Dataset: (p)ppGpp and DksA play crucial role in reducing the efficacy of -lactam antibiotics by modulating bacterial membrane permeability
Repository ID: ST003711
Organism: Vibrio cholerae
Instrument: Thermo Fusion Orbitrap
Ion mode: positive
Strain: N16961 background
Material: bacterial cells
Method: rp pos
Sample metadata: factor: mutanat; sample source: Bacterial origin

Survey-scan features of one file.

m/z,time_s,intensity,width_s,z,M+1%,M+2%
189.0006,10,4.4e3,23,-,-,-
95.0493,11,4.8e3,7,-,-,-
191.1795,11,4.2e3,19,-,-,-
153.0547,13,4.4e3,16,-,-,-
278.2328,13,4.3e3,14,-,-,-
184.9856,13,4.3e3,14,-,-,-
226.1590,15,5.2e3,19,-,-,-
231.1956,15,3.6e3,19,-,-,-
266.9780,15,3.0e3,12,-,-,-
129.0546,17,7.9e3,23,-,-,-
250.2013,17,5.6e3,27,-,-,-
161.1173,17,4.7e3,9,-,-,-
124.1203,17,3.5e3,12,-,-,-
228.2040,17,3.4e3,14,-,-,-
280.0968,19,4.4e3,12,-,-,-
102.0632,19,4.4e3,16,-,-,-
183.1016,20,1.1e4,25,-,-,-
119.0704,20,5.2e3,19,-,-,-
265.1800,20,4.1e3,18,-,-,-
88.0394,20,4.0e3,14,-,-,-
237.1851,22,6.0e3,11,-,-,-
187.0965,22,5.3e3,9,-,-,-
207.1592,22,4.6e3,19,-,-,-
203.1431,22,4.0e3,12,-,-,-
165.0910,24,3.7e4,18,1,16,-
139.0390,24,3.9e3,16,-,-,-
208.1777,26,4.8e3,21,-,-,-
321.3194,26,3.6e3,14,-,-,-
104.0343,27,4.4e3,9,-,-,-
236.2091,27,4.4e3,19,-,-,-
214.1883,27,4.3e3,11,-,-,-
151.9746,29,5.4e3,14,-,-,-
162.9914,33,4.1e4,5,-,-,-
125.9863,33,3.0e4,5,-,-,-
166.9863,33,2.0e4,5,-,-,-
176.9706,33,1.6e4,7,-,-,-
131.0016,33,1.5e4,9,-,-,-
177.0071,33,1.4e4,5,-,-,-
143.9968,33,1.2e4,9,-,-,-
203.0590,33,1.0e4,7,-,-,-
130.0863,34,3.2e4,11,-,-,-
301.1410,36,4.2e4,7,-,-,-
441.2976,36,3.7e4,11,-,-,-
185.1148,36,3.5e4,9,-,-,-
225.1826,36,2.7e4,14,-,-,-
183.1014,36,1.5e4,92,-,-,-
195.0029,42,4.4e4,5,-,-,-
192.9872,42,4.1e4,5,-,-,-
324.0455,42,3.6e4,7,-,-,-
315.0588,43,3.6e4,7,-,-,-
360.0691,43,3.4e4,7,-,-,-
87.0442,43,2.5e4,188,-,-,-
203.0855,43,1.3e4,11,-,-,-
261.0581,45,3.0e4,7,-,-,-
132.0656,45,1.6e4,16,-,-,-
115.0370,47,3.3e4,7,-,-,-
260.0532,47,2.8e4,9,-,-,-
177.0070,47,2.5e4,7,-,-,-
114.0551,47,1.7e4,14,-,-,-
146.0812,47,1.3e4,11,-,-,-
113.0234,47,1.3e4,11,-,-,-
117.0547,47,1.1e4,11,-,-,-
129.0659,47,9.3e3,55,-,-,-
144.0656,49,3.6e4,11,-,-,-
186.0761,49,3.4e4,9,-,-,-
257.0744,49,3.2e4,7,-,-,-
145.0496,49,2.7e4,11,-,-,-
173.0921,49,2.4e4,9,-,-,-
206.1023,49,2.3e4,7,-,-,-
405.0096,49,2.0e4,18,-,-,-
138.0550,49,1.9e4,9,-,-,-
97.0285,49,1.9e4,12,-,-,-
342.1297,49,1.4e4,7,-,-,-
163.0603,49,1.2e4,14,-,-,-
88.0394,49,1.1e4,9,-,-,-
93.0547,49,9.0e3,9,-,-,-
143.0816,49,8.7e3,30,-,-,-
100.0394,49,5.7e3,9,-,-,-
689.2111,50,4.2e4,7,-,-,-
484.2015,50,3.5e4,9,-,-,-
429.0897,50,3.2e4,18,-,-,-
176.0917,50,2.1e4,9,-,-,-
187.1077,50,2.0e4,5,-,-,-
217.1183,50,1.9e4,5,-,-,-
234.0973,50,1.7e4,62,-,-,-
326.0466,50,1.4e4,7,-,-,-
346.0412,50,1.4e4,7,-,-,-
206.0660,50,1.0e4,11,-,-,-
158.0812,50,8.2e3,27,-,-,-
630.0709,52,2.8e4,12,-,-,-
171.1016,52,9.9e3,71,-,-,-
652.0530,52,8.0e3,12,-,-,-
131.1067,52,5.2e3,28,-,-,-
217.0319,54,2.5e4,11,-,-,-
589.0446,54,1.0e4,39,-,-,-
273.1673,54,6.2e3,69,-,-,-
178.9927,56,3.6e4,11,-,-,-
322.9928,56,3.3e4,53,-,-,-
362.9854,56,1.8e4,53,-,-,-
172.9847,56,1.5e4,7,-,-,-
